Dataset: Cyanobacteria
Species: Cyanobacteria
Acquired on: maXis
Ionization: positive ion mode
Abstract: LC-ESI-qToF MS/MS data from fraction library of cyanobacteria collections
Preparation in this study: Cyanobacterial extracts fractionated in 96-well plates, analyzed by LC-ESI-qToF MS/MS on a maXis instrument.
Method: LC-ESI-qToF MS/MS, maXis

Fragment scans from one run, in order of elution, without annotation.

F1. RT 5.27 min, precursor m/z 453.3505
large: [451.281,430.193,427.219,383.213,371.156,341.250,309.062,273.109,270.096,154.068]

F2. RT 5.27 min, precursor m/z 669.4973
large: [569.288,551.858,399.182,386.261,384.285,375.219,356.279,321.162,216.145,191.103]

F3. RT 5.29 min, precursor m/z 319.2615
large: [317.208,302.222,301.213,294.078,271.201,243.134,189.103,123.128]
small: [317.149,162.974]

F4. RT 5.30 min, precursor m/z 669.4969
large: [401.276,399.178,383.120,374.165,344.137,290.998,226.948,224.151,221.120,123.040]

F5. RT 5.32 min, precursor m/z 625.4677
large: [608.415,558.327,529.238,484.682,456.237,412.199,388.242,375.243,328.113,307.159]

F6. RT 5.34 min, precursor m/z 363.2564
large: [361.233,327.225]
small: [361.196,299.201,279.153,180.107,161.099,141.072,132.059,127.056]

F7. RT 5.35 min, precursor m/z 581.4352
large: [555.214,525.273,520.137,440.326,421.182,382.151,267.086,169.123,119.088,97.067]

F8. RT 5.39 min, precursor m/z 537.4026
large: [506.299,495.266,471.189,433.174,400.248,364.753,364.198,274.136,199.096,101.069]

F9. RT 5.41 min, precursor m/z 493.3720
large: [477.825,469.132,453.298,451.280,432.094,387.110,342.143,287.142,252.079,207.143]

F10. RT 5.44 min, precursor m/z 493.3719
large: [453.293,425.140]
small: [490.883,453.673,371.249,354.209,346.000,294.242,247.124,141.082]

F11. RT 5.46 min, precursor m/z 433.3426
large: [431.277,428.194,414.307,412.368,396.300,395.291,366.061,299.161,283.177,263.111]

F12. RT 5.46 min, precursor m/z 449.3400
large: [447.269,411.298,384.250,362.230,334.138,217.120,209.196,209.090,165.124,127.041]

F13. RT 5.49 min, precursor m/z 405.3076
large: [403.246,401.169,271.124,228.149,219.101,186.095,149.027,133.061,121.027,106.076]

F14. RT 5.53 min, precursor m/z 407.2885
large: [405.260,393.299,347.258,319.263,281.135]
small: [405.176,404.253,309.206,126.020,119.088]

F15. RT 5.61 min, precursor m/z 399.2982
large: [397.306,362.287,361.283,300.164,299.160,199.073]
small: [379.296,253.156,173.093,157.098]

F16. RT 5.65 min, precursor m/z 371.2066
large: [369.225,369.170,335.224,327.194,225.164,223.177,221.128,183.145,176.047]
small: [179.040]

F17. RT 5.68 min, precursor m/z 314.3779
large: [290.160,283.150,263.767,243.134,203.179,193.114,187.038,163.072,152.993,134.111]

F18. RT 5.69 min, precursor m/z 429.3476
large: [411.288,301.183,253.198,245.152,233.119,220.079,219.089,207.074,179.144,157.101]

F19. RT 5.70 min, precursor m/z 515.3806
large: [450.269,433.299,432.219,366.717,353.267,292.902,275.113,247.206,213.093,102.058]

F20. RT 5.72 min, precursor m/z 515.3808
large: [513.283,464.283,439.237,423.145,400.260,400.221,376.188,319.155,268.134,231.134]

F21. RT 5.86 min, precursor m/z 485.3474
large: [483.275,477.699,442.193,419.179,401.161,389.274,365.144,277.232,165.861,134.090]

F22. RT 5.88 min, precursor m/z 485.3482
large: [483.258,474.310,465.196,442.195,419.173,402.169,401.165,383.152,365.140,242.043]

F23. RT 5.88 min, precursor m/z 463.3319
large: [461.281,460.804,460.324,460.270,386.277,381.218,353.217,266.147,161.005,102.066]

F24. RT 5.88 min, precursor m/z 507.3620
large: [505.311,504.825,504.289,498.996,467.278,464.201,415.177,298.125,289.192,232.084]

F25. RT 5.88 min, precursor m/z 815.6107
large: [813.500,812.630,783.463,721.861,453.288,421.241,387.251,277.112,141.093,107.087]

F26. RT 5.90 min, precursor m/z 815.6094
large: [777.490,730.343,508.679,445.988,441.219,419.245,419.184,379.239,365.178,343.222]

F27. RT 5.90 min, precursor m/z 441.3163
large: [439.149,438.757,372.158,371.164,289.181,285.148,281.141,155.099,153.094,128.063]

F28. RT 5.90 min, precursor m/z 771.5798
large: [757.279,716.094,570.826,552.362,492.895,469.256,433.302,291.093,252.167,226.952]

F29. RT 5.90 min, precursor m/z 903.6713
large: [852.262,835.575,745.064,741.342,635.802,571.416,570.313,479.209,284.051,183.061]

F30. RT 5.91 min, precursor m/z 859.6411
large: [859.641,791.030,734.387,731.402,569.354,558.106,366.221,337.021,243.056,121.097]

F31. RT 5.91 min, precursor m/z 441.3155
large: [439.245,438.759,438.251,434.230,427.280,395.169,371.165,358.977,338.234,288.921]

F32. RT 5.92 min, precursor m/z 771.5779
large: [769.424,569.102,458.150,377.249,371.176,362.298,328.163,323.130,226.950,201.161]

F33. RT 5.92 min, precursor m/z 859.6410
large: [845.485,701.305,642.810,600.154,566.139,505.242,434.238,323.187,297.125,226.947]

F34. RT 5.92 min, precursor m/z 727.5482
large: [723.410,581.313,477.037,371.156,361.208,348.161,336.889,299.163,277.182,240.137]

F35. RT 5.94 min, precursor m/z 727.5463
large: [727.555,707.255,594.643,554.107,388.257,343.220,235.103,199.160,192.075,181.077]

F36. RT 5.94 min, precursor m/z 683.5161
large: [499.316,453.113,407.252,387.250,372.162,343.221,329.065,315.206,239.240,230.118]

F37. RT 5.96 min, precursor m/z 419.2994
large: [417.299,359.218,331.149,321.237]
small: [417.219,416.748,385.225,363.196,343.224,305.177]

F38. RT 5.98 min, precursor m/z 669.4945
large: [372.168,371.160]
small: [655.407,521.175,407.244,389.188,387.250,373.206,343.215,147.076]

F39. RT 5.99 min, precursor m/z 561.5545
large: [544.481,534.275,529.887,477.224,315.229,307.264,293.250,233.190,187.146,109.106]

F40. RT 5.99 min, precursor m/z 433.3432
large: [397.085,321.242,154.097]
small: [287.151,264.122,258.106,203.122,170.866,134.094,127.094]

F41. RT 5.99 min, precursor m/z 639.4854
large: [344.224,343.219,338.211,337.206,320.190]
small: [472.364,353.209,341.204,322.246,119.084]

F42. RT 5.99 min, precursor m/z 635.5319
large: [617.443,599.447,505.278,343.225,339.192,338.206,337.204,320.192,319.193,211.096]

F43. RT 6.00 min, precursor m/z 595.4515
large: [593.397,573.329,502.254,495.238,449.259,337.207,321.251,233.070,199.081,123.037]

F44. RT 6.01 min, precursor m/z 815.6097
large: [813.474,812.550,762.308,683.156,585.446,513.158,491.694,433.285,413.208,221.913]

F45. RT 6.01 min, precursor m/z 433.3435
large: [431.307,325.161,321.241,320.196,291.140,239.035,203.116,172.188,161.136,141.058]

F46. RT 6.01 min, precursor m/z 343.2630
large: [341.214,326.224,312.155,302.189,281.148,215.087,211.076,168.206,159.112,126.055]

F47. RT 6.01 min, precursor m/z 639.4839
large: [344.224,343.219,337.207]
small: [636.458,605.452,320.199,319.202,287.146,233.143,177.791]

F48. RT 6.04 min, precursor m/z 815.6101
large: [812.548,811.564,734.818,701.363,700.194,449.723,391.192,313.281,293.246,221.057]

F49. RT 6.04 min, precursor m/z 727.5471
large: [725.436,641.346,590.561,442.202,433.289,428.195,359.135,335.117,301.148,135.076]

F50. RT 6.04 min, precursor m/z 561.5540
large: [544.481,543.488,321.278,305.214,293.246,209.160,147.114,143.083,131.088,95.084]

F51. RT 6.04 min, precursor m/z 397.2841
large: [395.232,394.730,377.272,322.238,321.239]
small: [394.225,302.171,170.100,142.957,133.090]

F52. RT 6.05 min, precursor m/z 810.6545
large: [574.374,451.292,447.721,416.272,401.180,397.732,351.171,350.154,291.228,178.123]

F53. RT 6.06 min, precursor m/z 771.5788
large: [769.452,769.351,769.302,767.534,767.321,494.915,321.243]

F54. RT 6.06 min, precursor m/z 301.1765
large: [291.113,284.937,284.209,281.699,247.093,245.158,245.080,224.108,218.062,145.099]

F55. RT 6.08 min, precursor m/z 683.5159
large: [680.485,597.322,424.902,419.227,391.194,371.165,271.158,199.121,183.105,155.067]

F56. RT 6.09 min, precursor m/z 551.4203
large: [549.380,549.334,493.770,405.203,350.206,336.123,276.120,265.142,221.265,156.077]

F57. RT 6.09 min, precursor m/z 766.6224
large: [699.136,602.447,580.796,523.805,506.536,496.306,335.126,301.097,265.158,189.098]

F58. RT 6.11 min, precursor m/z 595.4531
large: [497.859,450.124,413.291,343.226,342.176,301.139,294.166,277.145,263.098,199.092]

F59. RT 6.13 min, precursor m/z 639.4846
large: [554.305,553.297,371.155,287.144]
small: [299.207,259.108,227.126,200.099,199.104,186.087]

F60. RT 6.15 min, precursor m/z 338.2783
large: [194.129,150.095,149.093]
small: [319.225,303.227,301.141,261.220,257.110,249.140,223.131]

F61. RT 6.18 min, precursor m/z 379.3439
large: [302.144,301.142]
small: [377.232,364.251,327.227,303.150,291.167,197.132,175.124,134.057]

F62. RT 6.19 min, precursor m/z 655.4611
large: [339.242,338.237,337.235,236.133]
small: [653.379,377.231,375.253,359.210,235.128,194.124]

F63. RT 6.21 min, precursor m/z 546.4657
large: [530.380,529.373,479.269,465.242,461.171,425.226,399.210,316.186,279.053,166.138]

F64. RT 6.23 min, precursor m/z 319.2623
large: [317.259,317.207,303.241,273.192,248.158,236.154,229.247,219.177,164.074,137.134]

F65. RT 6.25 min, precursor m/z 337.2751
large: [235.130]
small: [335.191,320.232,319.224,278.243,239.099,237.132,236.134,223.126,149.088]

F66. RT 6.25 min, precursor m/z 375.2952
large: [372.715,357.237,353.193,319.183,315.196,301.140,263.127,234.144,133.085,132.952]

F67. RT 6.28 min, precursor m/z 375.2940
large: [373.284,372.717,354.208,335.186,327.245,309.114,277.145,222.130,203.162,125.021]

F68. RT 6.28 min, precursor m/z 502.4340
large: [486.350,485.345,458.249,421.224,359.202,291.234,262.095,243.125,177.112,154.078]

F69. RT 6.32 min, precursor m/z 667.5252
large: [384.173,383.172,371.207,354.204,353.198,335.188,247.083,229.074,211.064]
small: [199.062]

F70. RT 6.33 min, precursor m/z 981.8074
large: [668.446,667.442,507.294,383.176,371.211,353.199,335.189,247.086,229.074,211.064]

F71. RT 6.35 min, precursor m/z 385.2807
large: [383.216,382.290,375.246,368.322,300.889,293.123,263.098,221.140,178.128,169.121]

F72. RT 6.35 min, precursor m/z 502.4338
large: [486.346,485.345,433.196,415.180,415.006,379.162,359.204,226.833,213.049,149.093]

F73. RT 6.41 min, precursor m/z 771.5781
large: [456.312,455.309,338.236,337.234,207.098]
small: [453.295,437.301,375.250,341.207,319.223]

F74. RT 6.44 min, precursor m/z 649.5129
large: [338.240,337.234,207.098]
small: [509.294,375.247,371.210,353.198,335.189,331.220,319.225]

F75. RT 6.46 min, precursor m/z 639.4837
large: [342.208,341.205]
small: [617.422,375.205,347.221,343.220,325.287,322.238,319.227,297.119]

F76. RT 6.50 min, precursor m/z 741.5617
large: [699.406,519.262,449.184,421.232,384.184,365.270,351.250,341.207,243.094,211.065]

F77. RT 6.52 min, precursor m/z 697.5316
large: [385.178,375.254,263.127]
small: [695.421,449.200,399.190,384.137,313.151,229.081,216.089]

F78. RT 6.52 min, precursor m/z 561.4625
large: [497.788,496.754,493.251,453.211,449.179,444.880,410.229,275.063,187.076,154.065]

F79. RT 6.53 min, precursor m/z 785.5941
large: [768.766,544.214,447.288,359.217,358.280,337.234,229.114,207.100,202.100,199.096]

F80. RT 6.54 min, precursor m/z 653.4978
large: [471.176,410.289,375.241,341.204,338.238,337.232,207.096,195.104,125.096,106.937]

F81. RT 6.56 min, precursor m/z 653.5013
large: [554.825,454.296,431.242,376.736,375.250,346.274,342.213,341.204,338.243,337.235]

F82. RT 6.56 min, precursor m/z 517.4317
large: [507.755,481.717,459.156,393.158,321.048,276.157,261.107,207.143,191.012,185.113]

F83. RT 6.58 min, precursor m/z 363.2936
large: [361.281,361.235,315.189,286.309]
small: [349.291,249.105,240.269,237.149,234.149,195.073]

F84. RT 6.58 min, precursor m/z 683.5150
large: [665.383,531.153,450.824,408.378,389.906,352.171,291.117,253.106,195.134,183.097]

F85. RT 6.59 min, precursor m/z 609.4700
large: [606.428,574.879,508.764,501.756,481.197,332.971,289.175,227.119,214.090,149.017]

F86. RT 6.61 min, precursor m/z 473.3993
large: [471.371,471.269,470.278,450.217,443.689,429.158,409.303,352.164,315.164,129.074]

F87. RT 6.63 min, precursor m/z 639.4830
large: [637.376,559.347,552.315,485.313,349.218,336.192,286.299,250.177,229.201,218.082]

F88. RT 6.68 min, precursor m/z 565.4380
large: [563.365,562.075,510.785,458.078,437.316,373.183,339.201,325.268,226.951,213.104]

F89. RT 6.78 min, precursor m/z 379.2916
large: [342.211,341.207]
small: [359.218,356.212,347.708,347.213,343.226,339.209,279.160,169.022]

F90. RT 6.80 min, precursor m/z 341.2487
large: [339.187,320.111,302.899,301.147,247.203,217.771,207.834,183.081,151.018,45.030]

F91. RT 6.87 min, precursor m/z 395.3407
large: [393.255,379.303,378.290,377.282,350.260,349.252,335.240,271.156,189.125,173.098]

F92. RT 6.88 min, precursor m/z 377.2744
large: [375.249,363.302,349.284,271.205,269.189,251.181,211.147,197.138,183.118,111.115]

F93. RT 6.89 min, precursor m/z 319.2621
large: [317.208,301.215,205.194,149.133,111.115]
small: [317.167,302.219,215.181,160.995,139.016]

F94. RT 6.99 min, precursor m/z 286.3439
large: [284.329]
small: [284.292,258.145,241.131,217.129,182.021,177.168,174.924,153.096,97.998]

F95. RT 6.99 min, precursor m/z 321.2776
large: [319.225,256.227,238.042,179.046]
small: [306.260,301.222,205.135,195.098,141.086,119.086]

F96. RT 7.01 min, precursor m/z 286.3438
large: [284.328,284.293,268.297,249.131,247.769,175.958,144.082,126.098]
small: [220.942,119.088]

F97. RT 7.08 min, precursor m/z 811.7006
large: [418.301,417.297]
small: [561.166,419.302,419.245,413.278,356.204,342.073,315.187,251.229]

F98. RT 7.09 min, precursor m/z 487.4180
large: [461.043,418.292,417.337,417.291,316.990,315.188,282.006,267.203,161.099,134.101]

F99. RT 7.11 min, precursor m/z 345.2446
large: [343.388,343.220,327.699,326.270,311.670,300.158,279.225,217.196,153.131,136.995]

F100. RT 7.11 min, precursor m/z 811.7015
large: [417.295]
small: [433.275,419.245,418.305,397.300,315.190,257.082,200.950,173.092,161.096]

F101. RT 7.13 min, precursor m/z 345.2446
large: [345.240,343.220,336.138,327.206,292.143,271.176,233.052,219.985,139.150,55.996]

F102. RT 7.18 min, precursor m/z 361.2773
large: [359.209,228.109,223.139,221.110,169.058,159.114,158.968,157.100,149.137,121.099]

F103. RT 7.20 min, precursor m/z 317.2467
large: [315.226,315.191,312.127,305.167,302.214,301.215,283.686,267.145,186.882,95.083]

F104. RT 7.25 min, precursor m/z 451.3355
large: [432.201,423.791,321.242,293.126,247.171,195.126,193.019,178.110,129.073,107.966]

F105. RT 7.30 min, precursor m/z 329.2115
large: [327.263,327.226,291.956,270.165,259.099,233.140,217.046,216.247,130.077,91.051]

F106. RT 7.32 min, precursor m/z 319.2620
large: [317.206,316.721,291.151,274.730,264.821,261.915,260.115,243.153,218.933,203.854]

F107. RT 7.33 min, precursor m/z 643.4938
large: [337.234,329.172,235.130]
small: [338.238,330.177,319.224,236.134,217.048,209.113,149.089]

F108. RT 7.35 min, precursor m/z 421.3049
large: [419.303,419.235,361.290,359.215,338.239,337.230,317.170,309.125,239.154,207.135]

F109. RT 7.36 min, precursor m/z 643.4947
large: [337.234,329.171,235.130]
small: [347.186,338.235,319.227,237.149,236.133,217.050,147.153]

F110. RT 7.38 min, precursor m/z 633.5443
large: [319.223]
small: [338.234,337.234,335.196,329.166,320.227,235.132,226.990,220.933,111.037]

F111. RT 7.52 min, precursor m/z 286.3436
large: [284.329,284.295,268.167,267.163,257.193,234.123,229.215,211.209,201.167,154.070]

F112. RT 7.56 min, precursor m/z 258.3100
large: [256.262,239.142,238.128,235.150,232.885,219.102,201.162,188.035,179.992,132.097]

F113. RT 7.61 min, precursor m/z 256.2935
large: [237.183,235.049,226.141,191.937,185.130,185.092,181.053,171.122,161.058,142.126]

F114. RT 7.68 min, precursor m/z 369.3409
large: [367.239,285.227,279.027,261.073,221.156,197.113,155.006,151.067,131.084,119.084]

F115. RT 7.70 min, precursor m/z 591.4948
large: [412.365,411.363]
small: [589.398,430.379,429.372,414.371,413.368,397.353,139.150,131.091]

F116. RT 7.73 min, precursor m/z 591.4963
large: [412.365,411.362]
small: [589.403,430.370,429.374,413.372,411.283,370.261,308.845,133.101]

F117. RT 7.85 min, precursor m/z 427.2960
large: [306.157]
small: [397.764,387.259,321.205,313.177,307.161,220.935,210.972,202.105,167.111]

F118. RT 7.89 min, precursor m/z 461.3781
large: [459.328,458.320,426.343,423.307,376.907,360.888,305.922,295.219,229.129,180.086]
